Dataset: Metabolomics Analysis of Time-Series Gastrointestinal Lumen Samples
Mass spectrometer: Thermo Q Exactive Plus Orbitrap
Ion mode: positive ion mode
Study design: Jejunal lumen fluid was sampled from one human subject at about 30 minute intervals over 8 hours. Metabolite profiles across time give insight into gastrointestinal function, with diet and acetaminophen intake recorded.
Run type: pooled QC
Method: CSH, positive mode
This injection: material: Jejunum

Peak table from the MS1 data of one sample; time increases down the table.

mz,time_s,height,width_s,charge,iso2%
738.5354,127,3.8e5,2,-,-
761.6147,127,2.7e5,2,-,-
734.5772,127,2.4e5,2,1,-
482.3261,127,2.1e5,3,-,-
400.3436,127,2.0e5,3,-,-
245.2276,127,1.9e5,3,-,-
445.2558,127,1.5e5,3,-,-
804.6563,127,1.4e5,2,-,-
439.2383,127,3.7e5,3,1,-
288.9232,128,5.7e5,34,-,-
575.2142,128,2.3e5,4,1,-
396.3121,128,1.7e5,3,-,-
226.9522,129,4.3e5,23,-,-
135.1021,131,4.9e5,4,-,-
187.0624,131,2.5e5,35,-,-
380.2783,131,1.6e5,3,-,-
403.3546,131,8.4e5,3,1,-
300.2910,131,2.0e5,3,-,-
198.1787,131,1.4e5,3,-,-
407.2707,132,5.7e5,3,1,-
379.2395,132,2.8e5,3,-,-
214.0300,132,3.4e5,2,-,-
550.3894,132,1.6e5,4,-,-
492.3546,133,5.2e5,3,1,-
464.3238,133,3.6e5,3,-,-
469.2785,133,2.8e5,3,-,-
198.1774,133,2.5e5,15,-,-
608.3252,133,2.5e5,6,-,-
744.3011,133,1.5e5,3,-,-
543.3473,133,3.8e5,3,2,-
604.3136,133,3.8e5,5,1,-
214.0713,133,2.0e5,3,-,-
506.3609,133,1.9e5,4,-,-
562.3297,134,5.8e5,4,1,-
1047.7401,134,5.5e5,2,1,-
131.3414,134,5.1e5,3,-,-
524.1617,134,3.9e5,4,1,-
524.6029,134,3.8e5,2,-,-
1069.7217,134,3.3e5,3,1,-
131.3446,134,3.3e5,3,-,-
808.0373,134,3.1e5,2,2,-
507.2268,134,3.0e5,3,-,-
136.5861,134,1.9e5,3,-,-
527.7033,134,1.8e5,1,-,-
304.1799,134,1.8e5,3,-,-
521.0743,134,1.8e5,2,-,-
184.0743,134,1.6e5,2,-,-
136.5894,134,1.4e5,2,-,-
337.2748,134,6.1e5,3,1,-
445.2553,134,4.8e5,4,1,-
245.2274,134,3.7e5,3,-,-
734.5765,134,3.6e5,3,-,-
524.5820,134,3.0e5,5,-,-
761.5132,134,2.5e5,4,1,-
554.3376,134,1.9e5,2,-,-
354.3017,134,1.7e5,4,-,-
676.3129,134,1.6e5,4,-,-
762.6095,134,9.8e5,3,1,-
739.5327,134,7.4e5,3,1,-
400.3434,134,6.1e5,3,1,-
398.3279,134,4.9e5,6,1,-
442.3545,134,4.4e5,6,1,-
451.3157,134,4.2e5,3,1,-
439.2383,134,4.2e5,3,-,-
474.3923,134,4.2e5,3,-,-
429.3341,134,3.3e5,3,-,-
682.3313,134,2.7e5,5,-,-
426.3594,134,2.3e5,7,-,-
486.3805,134,2.3e5,5,-,-
606.3120,134,1.7e5,3,-,-
575.2135,134,1.4e5,3,-,-
672.3014,134,1.4e5,5,-,-
908.6203,134,1.4e5,4,-,-
139.1235,135,6.2e5,30,-,-
393.2418,135,3.0e5,6,-,-
214.0343,135,5.6e5,13,-,-
228.1969,135,1.4e5,5,-,-
214.1155,135,1.4e5,7,-,-
214.1448,136,3.9e5,7,-,-
279.2332,136,3.4e5,3,-,-
236.1685,136,3.3e5,7,-,-
333.2414,136,2.7e5,5,-,-
398.3644,136,2.6e5,3,-,-
343.3333,136,2.3e5,7,-,-
460.2710,136,2.0e5,35,-,-
412.3802,136,1.8e5,3,-,-
341.3177,136,1.6e5,4,-,-
504.3080,137,6.5e5,4,1,-
453.1551,137,2.3e5,3,-,-
385.1676,137,2.1e5,3,-,-
317.1800,137,1.8e5,3,-,-
521.1433,137,1.6e5,3,-,-
196.1792,137,1.6e5,26,-,-
214.0678,137,1.5e5,4,-,-
658.5129,137,1.4e5,2,-,-
526.2902,137,4.5e5,4,1,-
125.9867,137,1.7e5,29,-,-
187.0582,138,1.7e5,27,-,-
614.4865,138,1.6e5,3,-,-
432.3700,139,1.9e5,3,1,-
570.4600,139,1.8e5,3,1,-
214.1468,140,4.9e5,11,-,-
214.0713,140,2.2e5,7,-,-
526.4334,140,1.9e5,3,1,-
358.3693,140,2.2e5,3,1,-
403.3545,141,8.1e5,3,1,-
482.4072,141,1.6e5,3,1,-
200.1654,141,1.6e5,4,-,-
380.2787,141,1.6e5,3,-,-
214.1130,141,1.4e5,9,-,-
464.3238,142,2.5e5,4,1,-
214.0323,142,5.0e5,7,-,-
492.3550,142,2.9e5,4,1,-
469.2790,142,1.7e5,3,-,-
550.3890,142,1.0e6,4,1,8
451.3157,142,6.4e5,3,1,-
650.4420,142,3.0e5,5,1,-
429.3341,142,2.3e5,3,1,-
438.3805,142,1.9e5,3,-,-
474.3922,143,2.2e5,3,1,-
326.3066,144,4.9e5,4,1,-
256.2643,144,2.4e5,3,-,-
428.3751,145,6.8e5,3,1,-
288.9232,145,5.9e5,16,-,-
369.3852,145,4.1e5,3,1,-
365.2676,145,3.4e5,3,1,-
278.8943,145,2.5e5,16,-,-
346.8821,145,1.7e5,15,-,-
196.1621,146,1.5e5,27,-,-
424.8984,147,1.6e5,15,-,-
626.4290,147,5.1e5,3,1,-
385.3804,147,3.1e5,4,1,-
220.9352,148,3.3e5,18,-,-
214.0301,148,3.6e5,8,-,-
270.2803,148,2.7e5,3,-,-
504.3911,149,1.6e5,3,1,-
144.9828,149,1.8e5,25,-,-
356.9107,150,2.7e5,15,-,-
393.3213,151,3.8e5,3,1,-
216.9236,151,2.1e5,17,-,-
403.2834,151,2.1e5,3,1,-
362.9277,151,1.7e5,12,-,-
312.3637,152,3.9e5,3,1,-
313.2749,152,2.2e5,4,-,-
429.3701,152,1.9e5,3,1,-
691.5324,153,4.8e5,3,1,-
714.6084,153,4.3e5,2,1,-
683.5461,153,3.5e5,2,1,-
415.2379,153,2.9e5,3,-,-
331.2856,153,2.4e5,3,1,-
483.2261,153,2.3e5,3,-,-
369.2416,153,1.8e5,3,-,-
508.3782,153,1.4e5,4,-,-
388.3437,153,1.6e5,3,-,-
135.1021,153,4.9e5,9,-,-
198.1783,154,1.8e5,2,-,-
571.1595,154,1.6e5,3,1,-
441.2003,155,4.2e5,3,1,-
435.1835,155,2.9e5,3,1,-
198.1773,155,2.4e5,8,-,-
509.1885,155,2.1e5,4,-,-
503.1715,155,2.0e5,3,1,-
431.1718,155,1.8e5,3,-,-
373.2128,155,6.8e5,3,1,-
346.2754,155,4.9e5,3,1,-
214.1501,155,4.9e5,5,-,-
367.1958,155,2.4e5,3,1,-
236.1685,156,3.4e5,5,-,-
282.2804,156,2.9e5,5,1,-
682.3664,156,2.6e5,3,1,-
380.3173,156,1.5e5,2,-,-
341.3178,156,1.5e5,23,-,-
510.3936,156,3.6e5,4,1,-
404.2965,156,2.1e5,3,1,-
466.3310,157,7.1e5,4,1,-
259.1485,157,6.8e5,84,-,-
399.3959,157,4.2e5,3,1,-
376.3199,157,1.9e5,5,-,-
336.3274,157,1.4e5,4,-,-
214.1023,157,9.8e5,47,-,-
139.1235,157,6.4e5,9,-,-
354.3378,157,3.8e5,3,1,-
456.3700,157,2.0e5,11,-,-
336.2909,157,1.9e5,3,-,-
198.1967,157,1.4e5,23,-,-
430.3907,158,5.9e5,3,1,-
214.0333,158,5.8e5,19,-,-
196.1807,158,1.7e5,33,-,-
135.1020,158,5.1e5,3,-,-
412.3437,159,2.1e5,12,-,-
362.9277,159,1.4e5,7,-,-
439.3158,159,3.4e5,4,1,-
356.9107,159,2.3e5,6,-,-
198.1783,159,2.1e5,4,-,-
196.1599,159,1.4e5,27,-,-
226.9522,160,5.4e5,27,-,-
270.2804,160,2.2e5,3,-,-
369.2416,160,3.0e5,3,1,-
188.0552,160,1.8e5,29,-,-
674.4655,161,9.7e5,3,1,11
702.4970,161,9.4e5,3,1,13
683.5463,161,4.9e5,2,1,-
331.2857,161,4.6e5,4,-,-
695.3948,161,4.5e5,2,1,20
691.5322,161,2.7e5,2,1,-
413.2679,161,2.1e5,7,-,-
348.3123,161,2.1e5,3,1,-
180.1602,161,1.4e5,20,-,-
214.1461,161,5.0e5,4,-,-
421.2553,161,2.5e5,3,-,-
483.2260,161,2.3e5,3,1,-
714.6086,161,2.2e5,2,1,-
415.2380,161,2.2e5,3,-,-
139.1235,162,6.3e5,3,1,-
551.2141,162,1.6e5,3,-,-
716.5533,162,2.1e5,2,-,-
313.2749,162,2.1e5,4,-,-
717.5484,163,4.7e5,2,1,-
538.3890,163,3.5e5,5,1,-
709.5620,163,2.1e5,2,-,-
741.6265,163,2.1e5,2,-,-
214.1493,163,5.4e5,2,-,-
672.5291,163,2.0e5,2,1,-
258.0985,163,1.5e5,49,-,-
139.1235,164,6.2e5,5,-,-
509.2417,164,4.1e5,5,1,-
198.1774,164,2.4e5,9,-,-
822.7025,164,1.8e5,3,1,-
703.5721,164,1.6e5,3,-,-
1463.1410,164,1.6e5,2,-,-
213.2287,164,1.4e5,10,-,-
140.0687,164,7.5e5,3,-,-
759.5376,164,6.8e5,3,1,18
395.2573,164,6.5e5,2,1,-
236.1685,164,5.8e5,4,-,-
441.2540,164,5.6e5,5,1,-
765.6444,164,5.5e5,3,-,-
349.2129,164,5.5e5,3,1,-
496.3418,164,4.7e5,4,1,-
1464.1388,164,4.4e5,3,1,38
417.2002,164,4.3e5,4,1,-
797.5483,164,3.7e5,3,1,-
765.5461,164,3.5e5,3,1,-
447.2713,164,3.3e5,4,1,-
1107.8462,164,3.3e5,3,1,-
767.4771,164,3.2e5,3,1,-
808.6871,164,3.2e5,3,1,-
721.5810,164,3.2e5,2,1,-
247.2431,164,3.2e5,2,-,-
628.5027,164,2.7e5,3,1,-
322.2751,164,2.2e5,3,-,-
699.4899,164,2.1e5,3,-,-
283.2647,164,1.9e5,3,-,-
192.1392,164,1.8e5,93,-,-
185.8875,164,1.6e5,3,-,-
294.2441,164,1.6e5,2,-,-
485.1880,164,1.5e5,3,-,-
758.5406,164,1.4e5,2,-,-
214.0679,165,1.6e5,18,-,-
547.1590,165,1.5e5,5,1,-
584.4758,165,2.5e5,3,1,-
135.1020,166,5.0e5,6,-,-
349.2753,166,2.3e5,4,-,-
577.2296,166,1.7e5,6,-,-
436.3437,167,6.3e5,20,-,-
540.4488,167,3.8e5,3,1,-
442.3543,167,2.4e5,5,1,-
480.4067,167,2.3e5,3,1,-
419.2782,167,9.7e5,4,1,-
457.3306,167,3.9e5,3,1,-
414.3229,167,3.3e5,5,1,-
196.1807,167,1.7e5,9,-,-
198.1965,167,1.5e5,9,-,-
226.9522,168,5.3e5,5,-,-
135.1020,168,4.9e5,11,-,-
496.4226,168,3.6e5,3,1,-
435.2521,168,1.6e5,3,-,-
346.8822,168,1.4e5,3,-,-
288.9231,168,5.3e5,4,-,-
220.9352,168,2.5e5,3,-,-
278.8943,168,2.4e5,3,-,-
356.9108,168,2.2e5,3,-,-
418.3120,168,1.7e5,3,-,-
216.9235,169,2.3e5,4,-,-
362.9278,169,1.7e5,3,-,-
214.1465,169,5.5e5,8,1,-
452.3961,169,3.9e5,3,1,-
358.3328,169,3.9e5,2,1,-
523.1585,170,1.6e5,2,-,-
158.9646,170,1.4e5,5,-,-
585.2727,170,3.4e5,2,1,-
408.3698,170,2.9e5,3,-,-
387.1833,170,2.5e5,2,-,-
196.1597,170,1.4e5,5,-,-
400.3241,170,2.0e5,4,-,-
515.2583,170,2.0e5,2,-,-
437.2418,171,3.8e5,3,1,-
402.3595,171,3.2e5,4,1,-
675.4893,171,3.1e5,3,1,-
364.3433,171,2.0e5,3,-,-
308.2957,171,1.8e5,3,-,-
681.5066,171,1.6e5,2,-,-
210.1108,171,1.6e5,3,-,-
779.6357,171,1.5e5,4,-,-
236.1685,171,7.1e5,5,-,-
797.5481,171,6.3e5,2,1,-
247.2431,171,6.2e5,3,1,-
493.3268,171,5.3e5,3,1,-
759.5379,171,4.3e5,3,1,-
554.4220,171,3.6e5,2,-,-
320.2575,171,2.8e5,4,-,-
283.2643,171,2.3e5,2,-,-
787.5182,171,2.1e5,2,-,-
1107.8442,171,1.6e5,2,1,-
768.6469,171,1.4e5,4,-,-
363.3093,171,1.4e5,2,-,-
294.2439,171,1.4e5,2,-,-
441.2538,172,5.0e5,5,1,-
496.3418,172,4.6e5,4,1,-
214.1502,172,4.5e5,3,-,-
469.3440,172,4.3e5,2,1,102
1121.8403,172,2.9e5,3,1,-
525.3767,172,2.0e5,3,-,-
318.2418,172,1.8e5,3,-,-
1031.7831,172,1.8e5,2,-,-
781.5192,172,1.7e5,4,-,-
336.2521,172,1.5e5,5,-,-
448.2740,172,5.7e5,4,-,-
256.2281,172,3.6e5,3,-,-
254.2126,172,2.0e5,2,-,-
808.6867,172,1.5e5,3,-,-
766.6408,173,9.3e5,4,1,-
298.2750,173,2.9e5,5,1,-
509.2419,173,2.7e5,6,1,-
678.4736,173,1.8e5,3,1,-
191.1437,175,7.1e5,2,1,-
214.1468,175,5.6e5,7,-,-
445.4018,175,3.1e5,2,1,-
131.0860,175,1.5e5,2,-,-
444.3813,175,9.3e5,3,1,-
208.1705,175,9.2e5,3,1,-
193.1595,175,8.9e5,3,1,-
173.1332,175,7.8e5,3,1,-
417.3702,175,7.3e5,2,1,-
227.2126,175,6.9e5,3,1,-
211.1703,175,6.8e5,3,1,-
175.1488,175,6.5e5,3,-,-
793.6311,175,4.4e5,2,1,-
163.1487,175,3.8e5,3,-,-
266.1736,175,3.6e5,3,-,-
368.3173,175,3.1e5,2,-,-
286.2385,175,2.6e5,3,-,-
362.3044,175,2.5e5,3,-,-
236.1628,175,2.5e5,2,-,-
209.1783,175,1.9e5,3,-,-
210.1860,175,1.8e5,3,-,-
167.1549,175,1.8e5,11,-,-
221.1758,175,1.7e5,2,-,-
181.1593,175,1.7e5,3,-,-
406.2944,175,1.4e5,3,-,-
214.0297,176,2.6e5,4,-,-
554.1780,176,2.2e5,2,1,-
460.2710,176,1.5e5,11,-,-
266.1531,176,1.4e5,2,-,-
284.2961,176,1.9e5,4,-,-
214.1012,179,8.2e5,21,-,-
135.1020,179,4.8e5,2,-,-
456.3490,179,2.0e5,2,-,-
196.1807,179,1.7e5,7,-,-
356.9106,180,2.2e5,9,-,-
218.9206,180,1.5e5,10,-,-
424.8984,180,1.4e5,8,-,-
288.9231,180,5.3e5,10,-,-
214.1503,180,4.8e5,5,-,-
256.2282,180,2.5e5,2,-,-
362.9275,180,2.4e5,9,-,-
545.3818,181,6.9e5,2,-,-
559.3978,181,6.0e5,3,1,-
574.4334,181,4.4e5,2,1,-
539.3003,181,3.7e5,2,1,-
220.9351,181,3.1e5,9,-,-
381.3010,181,2.8e5,3,-,-
532.3862,181,1.5e5,2,-,-
420.8866,181,1.4e5,7,-,-
278.8943,181,2.0e5,9,-,-
158.9647,181,1.9e5,10,-,-
196.1598,181,1.6e5,7,-,-
352.8990,181,1.5e5,7,-,-
226.9522,182,8.2e5,10,-,-
187.0623,182,2.5e5,12,-,-
430.9154,182,2.0e5,7,-,-
135.1020,182,5.5e5,9,-,-
388.3953,182,1.7e5,2,-,-
444.3812,183,7.8e5,2,-,-
424.2841,183,6.6e5,2,1,-
417.3701,183,5.2e5,2,-,-
142.0043,183,4.3e5,29,-,-
445.4017,183,2.6e5,2,-,-
236.1629,183,2.3e5,2,-,-
334.3111,183,2.2e5,3,-,-
